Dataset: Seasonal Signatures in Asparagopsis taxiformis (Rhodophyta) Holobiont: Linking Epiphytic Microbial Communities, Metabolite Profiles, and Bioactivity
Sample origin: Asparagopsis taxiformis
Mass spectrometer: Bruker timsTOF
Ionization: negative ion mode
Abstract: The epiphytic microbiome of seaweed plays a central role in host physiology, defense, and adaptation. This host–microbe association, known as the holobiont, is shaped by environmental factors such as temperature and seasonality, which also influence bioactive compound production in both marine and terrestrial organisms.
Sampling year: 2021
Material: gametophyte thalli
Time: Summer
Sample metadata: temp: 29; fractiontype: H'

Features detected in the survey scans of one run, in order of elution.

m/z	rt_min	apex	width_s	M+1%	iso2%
205.0352	0.43	4.0e5	6	8	-
222.9246	0.43	2.5e5	5	-	-
224.9226	0.43	2.3e5	5	-	-
203.0196	0.43	1.1e5	7	-	-
178.9751	0.43	8.7e4	5	-	-
235.0458	0.43	4.9e4	5	-	-
178.8441	0.43	4.7e4	5	-	-
117.0191	0.43	4.3e4	6	-	-
143.0349	0.43	4.0e4	8	-	-
180.8420	0.43	3.9e4	5	-	-
219.0145	0.43	3.6e4	5	-	-
145.0140	0.43	3.1e4	7	-	-
180.9722	0.43	3.0e4	5	-	-
159.0296	0.43	2.3e4	11	-	-
116.9828	0.43	8.7e3	9	-	-
101.0243	0.43	8.2e3	9	-	-
161.0455	0.43	6.4e3	7	-	-
276.7990	0.46	1.0e5	5	-	-
270.9108	0.46	6.8e4	7	-	-
160.8428	0.46	5.4e4	5	-	-
247.9789	0.46	5.1e4	5	-	-
162.8407	0.46	2.8e4	5	-	-
158.8448	0.46	2.7e4	5	-	-
141.0176	0.46	2.3e4	11	-	-
330.9315	0.46	2.1e4	7	-	-
201.9905	0.46	2.0e4	7	-	-
281.9167	0.46	1.5e4	5	-	-
115.0399	0.46	1.4e4	11	-	-
352.8344	0.46	1.3e4	7	-	-
329.9027	0.46	1.2e4	5	-	-
327.9048	0.46	1.0e4	5	-	-
279.9188	0.46	8.1e3	5	-	-
283.9147	0.46	7.4e3	5	-	-
221.0301	0.46	6.6e3	9	-	-
253.0926	0.46	5.6e3	10	-	-
126.9047	0.49	6.8e6	9	-	-
182.8247	0.49	1.5e5	9	-	-
180.8268	0.49	8.1e4	9	-	-
230.8109	0.49	8.0e4	7	-	-
184.8226	0.49	7.9e4	9	-	-
228.8130	0.49	7.4e4	7	-	-
135.0297	0.49	6.8e4	11	4	-
220.9088	0.49	4.2e4	7	-	-
222.9069	0.49	4.2e4	9	-	-
238.9202	0.49	3.7e4	7	-	-
236.9224	0.49	3.1e4	5	-	-
226.8935	0.49	2.2e4	7	-	-
270.8432	0.49	2.1e4	9	-	-
268.8953	0.49	2.0e4	7	-	-
199.9926	0.49	1.9e4	7	-	-
224.8960	0.49	1.8e4	5	-	-
192.9729	0.49	1.8e4	5	-	-
176.9596	0.49	1.7e4	7	-	-
198.8680	0.49	1.7e4	7	-	-
148.9240	0.49	1.6e4	7	-	-
206.9117	0.49	1.6e4	9	-	-
160.9644	0.49	1.6e4	7	-	-
150.9221	0.49	1.5e4	7	-	-
200.8658	0.49	1.5e4	7	-	-
188.9053	0.49	1.4e4	10	-	-
296.7591	0.49	1.4e4	5	-	-
104.9747	0.49	1.4e4	7	-	-
346.9268	0.49	1.3e4	9	-	-
130.9985	0.49	1.2e4	9	-	-
390.7504	0.49	1.2e4	7	-	-
144.9694	0.49	1.2e4	5	-	-
330.7208	0.49	1.1e4	5	-	-
115.0035	0.49	1.1e4	11	-	-
202.8982	0.49	1.1e4	7	-	-
204.8962	0.49	1.1e4	7	-	-
268.8456	0.49	1.0e4	7	-	-
162.9197	0.49	1.0e4	7	-	-
208.9278	0.49	9.9e3	7	-	-
272.8412	0.49	9.8e3	7	-	-
206.9296	0.49	9.7e3	9	-	-
103.0036	0.49	9.6e3	11	-	-
186.0407	0.49	8.8e3	7	-	-
240.8728	0.49	8.1e3	7	-	-
131.0712	0.49	8.1e3	7	-	-
254.9158	0.49	8.0e3	7	-	-
188.9185	0.49	8.0e3	7	-	-
194.9698	0.49	7.1e3	7	-	-
284.9084	0.49	6.9e3	5	-	-
434.6270	0.49	6.8e3	7	-	-
378.7073	0.49	6.0e3	5	-	-
392.7482	0.49	5.9e3	5	-	-
236.9388	0.49	5.8e3	7	-	-
436.6246	0.49	5.7e3	7	-	-
139.0050	0.49	5.5e3	7	-	-
238.9370	0.49	5.3e3	7	-	-
162.9801	0.49	5.0e3	9	-	-
162.9613	0.49	4.9e3	11	-	-
106.9720	0.49	4.9e3	7	-	-
316.8315	0.49	4.3e3	7	-	-
342.8281	0.49	4.2e3	7	-	-
154.9984	0.49	4.2e3	11	-	-
172.8428	0.52	4.6e6	7	1	48
170.8448	0.52	2.5e6	7	1	-
380.7135	0.52	2.4e6	10	-	-
216.8325	0.52	1.1e6	7	2	66
214.8347	0.52	5.1e5	7	2	-
324.7538	0.52	2.2e5	7	3	97
220.8290	0.52	1.7e5	7	-	-
262.8381	0.52	1.5e5	7	-	-
128.8931	0.52	1.1e5	7	-	-
260.8402	0.52	7.7e4	7	-	-
264.8361	0.52	7.4e4	7	-	-
322.7558	0.52	7.3e4	7	-	-
328.7497	0.52	7.1e4	7	-	-
332.7262	0.52	5.1e4	7	-	-
334.7250	0.52	5.0e4	7	-	-
323.8366	0.52	4.9e4	7	-	-
262.8211	0.52	4.5e4	5	-	-
219.0508	0.52	4.5e4	7	-	-
264.8189	0.52	4.3e4	7	-	-
244.8277	0.52	3.9e4	7	-	-
130.8904	0.52	2.8e4	7	-	-
242.8297	0.52	2.1e4	7	-	-
246.8250	0.52	2.0e4	7	-	-
420.7780	0.52	1.9e4	7	-	-
279.8868	0.52	1.9e4	7	-	-
418.7798	0.52	1.8e4	7	-	-
348.7539	0.52	1.7e4	7	-	-
350.7520	0.52	1.7e4	7	-	-
304.8043	0.52	1.7e4	7	-	-
204.9138	0.52	1.6e4	9	-	-
366.7640	0.52	1.6e4	7	-	-
368.7621	0.52	1.5e4	7	-	-
129.0556	0.52	1.5e4	7	-	-
406.6781	0.52	1.4e4	7	-	-
306.8021	0.52	1.4e4	7	-	-
224.8776	0.52	1.4e4	7	-	-
322.8140	0.52	1.4e4	7	-	-
115.0762	0.52	1.4e4	8	-	-
218.8480	0.52	1.3e4	7	-	-
268.8277	0.52	1.3e4	7	-	-
142.9171	0.52	1.2e4	10	-	-
344.7624	0.52	1.2e4	7	-	-
140.9190	0.52	1.2e4	10	-	-
101.0607	0.52	1.2e4	8	-	-
346.7365	0.52	1.1e4	7	-	-
342.7643	0.52	1.1e4	7	-	-
404.6807	0.52	1.0e4	7	-	-
218.8884	0.52	1.0e4	7	-	-
298.9409	0.52	1.0e4	9	-	-
300.9387	0.52	1.0e4	9	-	-
348.7345	0.52	1.0e4	7	-	-
340.7490	0.52	1.0e4	5	-	-
402.7850	0.52	9.9e3	7	-	-
222.8802	0.52	9.5e3	7	-	-
342.7471	0.52	9.3e3	7	-	-
298.9594	0.52	9.0e3	5	-	-
217.0352	0.52	8.9e3	8	-	-
288.7366	0.52	8.9e3	11	-	-
408.6762	0.52	8.8e3	7	-	-
466.7662	0.52	8.7e3	10	-	-
346.7569	0.52	8.7e3	7	-	-
185.0092	0.52	7.9e3	8	-	-
302.8063	0.52	7.8e3	7	-	-
100.9878	0.52	7.7e3	12	-	-
416.7820	0.52	7.6e3	7	-	-
149.0089	0.52	7.2e3	9	-	-
404.7830	0.52	7.2e3	8	-	-
344.7421	0.52	7.2e3	7	-	-
252.8997	0.52	7.0e3	7	-	-
236.9053	0.52	6.9e3	7	-	-
125.0242	0.52	6.8e3	7	-	-
157.0137	0.52	6.6e3	9	-	-
118.9985	0.52	6.6e3	11	-	-
123.0088	0.52	6.5e3	7	-	-
250.8847	0.52	6.3e3	7	-	-
340.8696	0.52	6.2e3	7	-	-
364.7665	0.52	6.2e3	7	-	-
190.8962	0.52	6.2e3	8	-	-
320.7385	0.52	6.1e3	5	-	-
422.7761	0.52	6.0e3	7	-	-
388.7520	0.52	6.0e3	7	-	-
127.0396	0.52	5.9e3	10	-	-
192.8941	0.52	5.9e3	8	-	-
169.0139	0.52	5.8e3	7	-	-
452.6663	0.52	5.7e3	7	-	-
234.9064	0.52	5.7e3	7	-	-
113.0242	0.52	5.6e3	10	-	-
352.7496	0.52	5.4e3	7	-	-
454.6641	0.52	5.4e3	7	-	-
464.7681	0.52	5.4e3	8	-	-
310.8238	0.52	5.4e3	5	-	-
199.0247	0.52	5.3e3	8	-	-
468.7642	0.52	5.1e3	8	-	-
308.8260	0.52	5.1e3	7	-	-
187.0248	0.52	5.1e3	9	-	-
280.8039	0.52	5.0e3	7	-	-
164.9193	0.52	4.9e3	9	-	-
197.0816	0.52	4.8e3	5	-	-
318.7408	0.52	4.8e3	5	-	-
428.6602	0.52	4.8e3	7	-	-
166.9988	0.52	4.5e3	5	-	-
326.8324	0.52	4.5e3	7	-	-
111.0086	0.52	4.4e3	9	-	-
292.8122	0.52	4.2e3	8	-	-
